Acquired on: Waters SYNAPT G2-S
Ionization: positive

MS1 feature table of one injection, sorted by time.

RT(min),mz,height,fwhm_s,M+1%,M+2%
0.15,183.933,1.2e2,24,-,-
0.16,206.928,1.3e2,51,-,-
0.19,219.948,1.2e2,11,-,-
0.19,334.875,9.9e1,7,-,-
0.21,217.956,1.6e2,24,-,-
0.21,208.985,1.4e2,7,-,-
0.21,141.072,1.2e2,6,-,-
0.21,272.929,1.1e2,24,-,-
0.23,168.955,1.1e2,24,-,-
0.26,205.931,1.7e2,20,-,-
0.26,154.978,1.3e2,7,-,-
0.26,244.936,1.3e2,19,-,-
0.26,193.907,1.2e2,22,-,-
0.26,303.886,1.1e2,15,-,-
0.26,137.987,1.0e2,22,-,-
0.28,352.191,2.1e2,12,-,-
0.28,258.149,1.1e2,20,-,-
0.28,313.905,1.1e2,13,-,-
0.28,176.933,1.1e2,14,-,-
0.28,185.005,1.1e2,14,-,-
0.29,296.847,1.2e2,20,-,-
0.29,153.958,9.9e1,12,-,-
0.29,157.973,9.9e1,4,-,-
0.31,226.923,1.4e2,31,-,-
0.31,125.986,1.3e2,25,-,-
0.31,162.937,1.3e2,20,-,-
0.31,185.115,1.0e2,14,-,-
0.34,282.221,1.4e2,19,-,-
0.34,148.019,1.3e2,26,-,-
0.34,295.194,1.2e2,15,-,-
0.34,204.963,1.0e2,12,-,-
0.34,393.216,1.0e2,11,-,-
0.36,171.978,1.0e2,6,-,-
0.37,288.919,1.7e2,22,-,-
0.37,135.043,1.2e2,14,-,-
0.37,220.874,9.7e1,10,-,-
0.39,198.957,1.4e2,8,-,-
0.39,270.887,1.2e2,4,-,-
0.39,295.839,9.8e1,6,-,-
0.41,154.942,2.9e2,15,-,-
0.41,232.945,1.7e2,13,-,-
0.41,141.072,1.0e2,5,-,-
0.41,112.053,9.9e1,12,-,-
0.41,281.915,9.8e1,11,-,-
0.42,190.945,2.2e2,32,-,-
0.42,276.906,1.7e2,8,-,-
0.42,291.941,1.2e2,8,-,-
0.44,285.279,1.1e2,21,-,-
0.46,257.247,1.5e2,16,-,-
0.46,248.967,1.4e2,8,-,-
0.46,214.011,1.0e2,11,-,-
0.46,136.035,1.0e2,23,-,-
0.46,216.101,9.4e1,6,-,-
0.49,277.870,1.3e2,11,-,-
0.50,142.967,1.7e2,10,-,-
0.50,203.940,1.4e2,10,-,-
0.50,191.143,1.2e2,12,-,-
0.50,213.160,1.2e2,9,-,-
0.52,270.890,2.0e2,7,-,-
0.52,197.989,1.5e2,12,-,-
0.52,224.881,1.4e2,11,-,-
0.54,242.889,1.2e2,22,-,-
0.54,119.088,1.1e2,12,-,-
0.55,170.914,1.2e2,12,-,-
0.57,258.886,1.2e3,6,-,-
0.57,219.936,8.7e2,7,-,-
0.57,296.844,7.5e2,6,-,-
0.57,236.878,6.5e2,6,-,-
0.57,202.872,5.0e2,5,-,-
0.57,352.193,4.0e2,6,-,-
0.57,211.940,3.6e2,11,-,-
0.57,285.873,2.8e2,10,-,-
0.57,160.967,2.8e2,6,-,-
0.57,220.905,2.6e2,11,-,-
0.57,208.884,2.4e2,8,-,-
0.57,157.974,2.4e2,11,-,-
0.57,189.945,2.0e2,13,-,-
0.57,380.224,2.0e2,4,-,-
0.57,178.910,1.9e2,13,-,-
0.57,156.890,1.8e2,8,-,-
0.57,313.849,1.8e2,11,-,-
0.57,305.896,1.7e2,5,-,-
0.57,208.912,1.7e2,26,-,-
0.57,243.880,1.6e2,13,-,-
0.57,102.948,1.4e2,9,-,-
0.57,281.875,1.2e2,5,-,-
0.57,194.930,1.2e2,11,-,-
0.57,302.904,1.2e2,14,-,-
0.59,159.969,3.0e3,6,-,-
0.59,116.972,2.5e3,5,-,-
0.59,218.867,2.4e3,6,10,21
0.59,230.890,2.3e3,6,-,-
0.59,264.872,2.0e3,5,-,-
0.59,287.888,1.5e3,5,21,-
0.59,318.792,1.4e3,5,-,-
0.59,259.893,1.3e3,5,-,-
0.59,244.866,1.2e3,5,-,-
0.59,213.889,1.1e3,5,-,-
0.59,100.957,1.0e3,5,-,-
0.59,111.968,9.5e2,6,-,-
0.59,118.968,9.4e2,5,-,-
0.59,245.866,8.0e2,5,-,-
0.59,231.898,7.9e2,6,-,-
0.59,172.862,7.8e2,5,-,-
0.59,254.856,7.6e2,5,-,-
0.59,139.963,6.1e2,7,-,-
0.59,248.900,6.0e2,6,-,-
0.59,260.889,5.6e2,7,-,-
0.59,256.854,5.1e2,5,30,-
0.59,127.979,4.8e2,7,-,-
0.59,216.872,4.8e2,6,-,-
0.59,202.894,4.5e2,6,-,-
0.59,302.819,4.4e2,6,-,-
0.59,154.990,4.4e2,7,-,-
0.59,217.861,4.1e2,6,-,-
0.59,286.893,4.0e2,8,-,-
0.59,278.834,3.9e2,5,-,-
0.59,203.904,3.8e2,5,-,-
0.59,293.845,3.7e2,10,34,56
0.59,262.877,3.6e2,5,-,-
0.59,145.990,3.6e2,7,-,-
0.59,337.870,3.5e2,6,-,-
0.59,129.979,3.2e2,6,-,-
0.59,284.893,3.1e2,11,-,-
0.59,261.893,3.0e2,7,-,-
0.59,276.895,3.0e2,14,-,-
0.59,247.942,2.8e2,7,-,-
0.59,185.894,2.8e2,4,-,-
0.59,280.872,2.8e2,14,-,-
0.59,232.890,2.7e2,5,-,-
0.59,201.865,2.7e2,13,-,-
0.59,334.870,2.6e2,6,-,-
0.59,285.893,2.6e2,7,-,-
0.59,108.960,2.6e2,7,-,-
0.59,224.927,2.6e2,7,-,-
0.59,148.962,2.6e2,10,-,-
0.59,117.959,2.6e2,6,-,-
0.59,290.888,2.4e2,11,-,-
0.59,150.915,2.4e2,6,-,-
0.59,171.978,2.3e2,6,-,-
0.59,235.871,2.3e2,4,-,-
0.59,277.862,2.3e2,10,-,-
0.59,277.902,2.3e2,8,-,-
0.59,126.969,2.2e2,8,-,-
0.59,272.867,2.2e2,4,-,-
0.59,182.985,2.1e2,10,-,-
0.59,143.981,2.1e2,11,-,-
0.59,298.880,2.0e2,17,-,-
0.59,299.878,2.0e2,6,-,-
0.59,393.219,1.9e2,7,-,-
0.59,140.951,1.9e2,14,-,-
0.59,238.878,1.9e2,6,-,-
0.59,120.965,1.9e2,7,-,-
0.59,278.896,1.8e2,10,-,-
0.59,215.977,1.8e2,11,-,-
0.59,306.894,1.7e2,7,-,-
0.59,391.284,1.7e2,39,-,-
0.59,336.866,1.6e2,9,-,-
0.59,107.950,1.6e2,9,-,-
0.59,257.878,1.6e2,7,-,-
0.59,226.876,1.5e2,7,-,-
0.59,229.896,1.5e2,7,-,-
0.59,303.883,1.4e2,20,-,-
0.59,271.888,1.4e2,9,-,-
0.59,290.074,1.4e2,13,-,-
0.59,228.895,1.4e2,5,-,-
0.59,146.905,1.4e2,7,-,-
0.59,232.927,1.3e2,23,-,-
0.59,149.982,1.3e2,9,-,-
0.59,274.873,1.2e2,10,-,-
0.59,229.860,1.2e2,7,-,-
0.59,282.906,1.1e2,34,-,-
0.59,302.861,1.0e2,7,-,-
0.59,243.899,1.0e2,7,-,-
0.60,206.917,4.5e2,6,-,-
0.60,149.953,4.1e2,7,-,-
0.60,168.925,3.0e2,17,-,-
0.60,112.968,3.0e2,7,-,-
0.60,145.955,2.4e2,5,-,-
0.60,266.876,2.4e2,8,-,-
0.60,270.885,2.4e2,17,-,-
0.60,114.957,2.2e2,7,-,-
0.60,291.865,1.6e2,12,-,-
0.60,249.887,1.6e2,8,-,-
0.60,295.897,1.4e2,7,-,-
0.60,282.222,1.3e2,42,-,-
0.60,144.982,1.2e2,16,-,-
0.60,242.879,1.2e2,12,-,-
0.60,347.818,1.1e2,6,-,-
0.60,211.917,1.1e2,10,-,-
0.63,226.953,4.7e2,8,-,-
0.63,304.894,2.8e2,6,-,-
0.63,220.934,2.6e2,10,-,-
0.63,300.872,1.6e2,11,-,-
0.63,295.889,1.6e2,9,-,-
0.63,193.908,1.5e2,9,-,-
0.63,308.871,1.5e2,8,-,-
0.63,141.071,1.5e2,10,-,-
0.63,244.093,1.4e2,10,-,-
0.65,158.963,3.3e2,8,-,-
0.65,309.203,1.8e2,6,-,-
0.65,242.886,1.2e2,25,-,-
0.67,164.128,6.2e2,6,-,-
0.67,313.904,1.8e2,14,-,-
0.67,234.948,1.5e2,6,-,-
0.67,281.050,1.3e2,8,-,-
0.67,156.982,1.2e2,10,-,-
0.67,318.869,1.1e2,6,-,-
0.68,272.880,2.4e2,8,-,-
0.68,142.967,1.9e2,9,-,-
0.68,160.917,1.2e2,30,-,-
0.68,208.957,1.1e2,18,-,-
0.68,159.945,1.1e2,17,-,-
0.68,309.936,1.0e2,4,-,-
0.70,144.994,1.3e2,19,-,-
0.70,183.934,1.3e2,6,-,-
0.70,203.053,1.2e2,6,-,-
0.70,189.937,1.1e2,10,-,-
0.72,275.882,1.1e2,7,-,-
0.73,187.924,1.8e2,9,-,-
0.73,172.153,1.7e2,20,-,-
0.73,222.959,1.5e2,13,-,-
0.73,235.169,1.4e2,14,-,-
0.73,296.901,1.4e2,9,-,-
0.73,270.917,1.3e2,15,-,-
0.75,181.932,1.7e2,13,-,-
0.75,191.917,1.5e2,14,-,-
0.75,430.241,1.3e2,14,-,-
0.75,236.846,1.3e2,12,-,-
0.75,172.943,1.3e2,16,-,-
0.75,380.223,9.7e1,19,-,-
0.78,138.972,2.3e2,34,-,-
0.78,232.943,2.0e2,42,-,-
0.78,198.984,1.7e2,10,-,-
0.78,154.982,1.4e2,14,-,-
0.78,156.076,1.3e2,20,-,-
0.78,232.908,1.3e2,14,-,-
0.78,270.877,1.0e2,13,-,-
0.80,150.113,2.9e2,15,-,-
0.80,293.855,1.2e2,16,-,-
0.81,149.940,1.3e3,4,-,-
0.81,151.938,4.9e2,4,-,-
0.81,172.956,3.8e2,9,-,-
0.81,277.859,2.8e2,10,-,-
0.81,174.986,2.7e2,17,-,-
0.81,220.861,2.6e2,8,-,-
0.81,180.948,2.5e2,8,-,-
0.81,236.833,2.2e2,9,-,-
0.81,275.846,1.9e2,9,-,-
0.81,174.953,1.7e2,9,-,-
0.81,259.871,1.4e2,7,-,-
0.81,135.926,1.4e2,4,-,-
0.81,309.204,1.3e2,13,-,-
0.81,205.931,1.2e2,27,-,-
0.81,279.856,1.1e2,6,-,-
0.81,267.901,9.7e1,10,-,-
0.83,167.020,1.2e2,11,-,-
0.83,334.872,1.2e2,29,-,-
0.83,171.013,1.1e2,13,-,-
0.83,146.995,9.8e1,9,-,-
0.85,177.958,1.6e2,14,-,-
0.85,203.053,1.3e2,29,-,-
0.85,170.915,1.3e2,10,-,-
0.85,203.939,1.2e2,14,-,-
0.85,107.951,1.1e2,7,-,-
0.85,276.858,1.0e2,10,-,-
0.86,213.923,2.5e2,35,-,-
0.86,276.903,2.3e2,20,-,-
0.86,212.017,1.8e2,18,-,-
0.86,153.003,1.7e2,48,-,-
0.86,223.907,1.6e2,29,-,-
0.86,175.130,1.5e2,12,-,-
0.86,117.960,1.2e2,5,-,-
0.86,258.864,1.1e2,14,-,-
0.86,195.121,1.1e2,40,-,-
0.86,219.948,1.0e2,13,-,-
0.86,226.924,1.0e2,16,-,-
0.86,110.009,1.0e2,12,-,-
0.88,218.935,2.0e2,6,-,-
0.88,165.902,1.8e2,92,-,-
0.88,279.863,1.4e2,18,-,-
0.88,237.938,1.1e2,12,-,-
0.88,258.151,1.1e2,7,-,-
0.88,260.889,1.0e2,11,-,-
0.88,225.910,9.8e1,13,-,-
0.90,144.997,1.9e2,28,-,-
0.90,175.970,1.3e2,12,-,-
0.90,274.882,1.2e2,13,-,-
0.90,313.848,1.0e2,15,-,-
0.90,157.974,9.9e1,14,-,-
0.90,334.834,9.7e1,25,-,-
0.93,170.988,2.0e2,16,-,-
0.93,152.977,1.4e2,8,-,-
0.93,213.967,1.4e2,7,-,-
0.93,256.897,1.2e2,6,-,-
0.93,281.899,1.1e2,19,-,-
0.94,286.921,1.7e2,30,-,-
0.94,200.973,1.6e2,12,-,-
0.94,269.919,1.3e2,9,-,-
0.94,297.877,1.2e2,10,-,-
0.94,129.980,1.2e2,18,-,-
0.94,186.935,1.1e2,65,-,-
0.94,247.893,9.7e1,7,-,-
0.96,224.927,2.2e2,12,-,-
0.96,185.927,1.4e2,23,-,-
0.96,114.091,1.0e2,22,-,-
0.98,196.002,1.2e2,26,-,-
0.98,168.014,1.0e2,41,-,-
0.99,154.931,1.6e2,25,-,-
0.99,270.886,1.5e2,11,-,-
0.99,210.952,1.3e2,27,-,-
0.99,270.916,1.2e2,4,-,-
0.99,171.978,1.1e2,18,-,-
0.99,128.986,9.7e1,17,-,-
0.99,213.159,9.5e1,18,-,-
1.01,269.916,1.6e2,8,-,-
1.01,220.180,1.2e2,24,-,-
1.01,190.995,1.1e2,16,-,-
1.01,254.868,1.0e2,25,-,-
1.01,216.101,9.6e1,11,-,-
1.03,234.946,1.4e2,18,-,-
1.03,186.185,1.3e2,11,-,-
1.04,190.946,2.3e2,61,-,-
1.04,268.910,2.1e2,38,-,-
1.04,212.964,1.7e2,25,-,-
1.04,217.957,1.5e2,43,-,-
1.04,297.875,1.4e2,19,-,-
1.04,193.907,1.3e2,70,-,-
1.04,295.838,1.1e2,21,-,-
1.04,244.936,1.1e2,26,-,-
1.04,272.883,1.1e2,18,-,-
1.07,142.965,2.1e2,48,-,-
1.07,106.992,1.5e2,43,-,-
1.07,288.923,1.5e2,14,-,-
1.07,197.989,1.4e2,34,-,-
1.07,267.899,1.3e2,17,-,-
1.07,282.907,1.2e2,10,-,-
1.07,277.870,1.2e2,17,-,-
1.07,225.131,1.2e2,30,-,-
1.07,238.886,9.7e1,8,-,-
1.07,236.848,9.6e1,18,-,-
1.09,309.937,2.2e2,25,-,-
1.09,191.143,1.2e2,66,-,-
1.09,172.942,1.2e2,5,-,-
1.09,284.898,1.1e2,13,-,-
1.11,219.898,1.9e2,36,-,-
1.11,286.891,1.8e2,15,-,-
1.11,218.925,1.2e2,8,-,-
1.11,206.929,1.2e2,10,-,-
1.11,295.194,1.2e2,45,-,-
1.11,132.004,1.0e2,24,-,-
1.12,199.996,2.1e2,25,-,-
1.12,153.960,1.4e2,25,-,-
1.12,194.942,1.3e2,8,-,-
1.12,108.959,1.0e2,16,-,-
1.14,220.905,1.5e2,28,-,-
1.14,199.943,1.3e2,7,-,-
1.14,112.970,1.2e2,12,-,-
1.14,172.977,1.2e2,29,-,-
1.16,157.047,1.7e2,7,-,-
1.16,257.247,1.4e2,62,-,-
1.16,143.040,1.4e2,57,-,-
1.16,296.905,1.3e2,57,-,-
1.16,248.966,1.3e2,27,-,-
1.16,132.971,1.0e2,16,-,-
1.16,221.163,9.8e1,8,-,-
1.16,279.867,9.6e1,16,-,-
1.17,186.923,1.3e2,61,-,-
1.17,295.833,1.1e2,13,-,-
1.19,189.001,1.8e2,8,-,-
1.19,175.969,1.4e2,21,-,-
1.19,274.879,1.3e2,38,-,-
1.19,218.929,1.2e2,22,-,-
1.19,311.855,1.1e2,13,-,-
1.22,270.919,1.8e2,20,-,-
1.22,200.972,1.7e2,21,-,-
1.22,177.956,1.6e2,17,-,-
1.22,148.019,1.4e2,62,-,-
1.22,156.076,1.4e2,7,-,-
1.22,218.942,1.1e2,16,-,-
1.22,293.851,9.5e1,11,-,-
1.24,293.109,1.7e2,27,-,-
1.24,154.967,1.1e2,36,-,-
1.25,154.942,3.5e2,20,-,-
1.25,158.973,1.9e2,35,-,-
1.25,222.960,1.7e2,47,-,-
1.25,210.949,1.4e2,23,-,-
1.25,136.035,1.4e2,12,-,-
1.25,185.925,1.3e2,17,-,-
1.25,278.834,1.2e2,12,-,-
1.25,258.150,1.1e2,14,-,-
1.25,226.874,1.1e2,10,-,-
1.25,267.897,1.0e2,9,-,-
1.25,313.848,9.5e1,14,-,-
1.27,234.934,2.1e2,45,-,-
1.27,297.876,1.5e2,48,-,-
1.29,186.965,1.6e2,64,-,-
1.29,189.944,1.5e2,57,-,-
1.29,232.928,1.2e2,11,-,-
1.30,296.846,1.8e2,11,-,-
